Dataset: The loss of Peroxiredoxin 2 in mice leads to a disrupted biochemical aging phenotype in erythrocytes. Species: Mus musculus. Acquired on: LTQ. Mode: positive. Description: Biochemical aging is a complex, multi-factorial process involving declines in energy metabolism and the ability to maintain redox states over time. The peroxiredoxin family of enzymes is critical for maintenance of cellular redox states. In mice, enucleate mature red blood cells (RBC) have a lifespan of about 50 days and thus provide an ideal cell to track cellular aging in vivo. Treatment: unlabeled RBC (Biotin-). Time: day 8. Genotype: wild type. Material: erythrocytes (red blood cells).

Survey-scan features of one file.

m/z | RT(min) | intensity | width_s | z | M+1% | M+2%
123.1 | 6.71 | 7.1e4 | 11 | - | - | -
126.1 | 6.71 | 4.2e4 | 3 | - | - | -
109.2 | 6.71 | 1.8e4 | 2 | - | - | -
411.6 | 6.72 | 8.8e3 | 5 | - | - | -
394.4 | 6.72 | 2.5e4 | 7 | - | - | -
195.2 | 6.83 | 3.8e4 | 17 | - | - | -
394.5 | 6.84 | 2.0e4 | 3 | - | - | -
209.2 | 6.87 | 1.8e4 | 13 | - | - | -
411.6 | 6.90 | 8.4e3 | 6 | - | - | -
329.3 | 6.92 | 1.2e4 | 2 | - | - | -
145.1 | 6.96 | 4.5e4 | 2 | - | - | -
106.2 | 6.96 | 1.2e4 | 4 | - | - | -
394.4 | 6.99 | 1.9e4 | 9 | - | - | -
411.5 | 7.14 | 8.1e3 | 6 | - | - | -
394.4 | 7.15 | 2.0e4 | 4 | - | - | -
148.1 | 7.19 | 3.8e4 | 3 | - | - | -
278.2 | 7.22 | 1.2e4 | 2 | - | - | -
411.1 | 7.23 | 9.3e3 | 19 | - | - | -
336.2 | 7.32 | 9.0e3 | 3 | - | - | -
278.3 | 7.35 | 1.2e4 | 12 | - | - | -
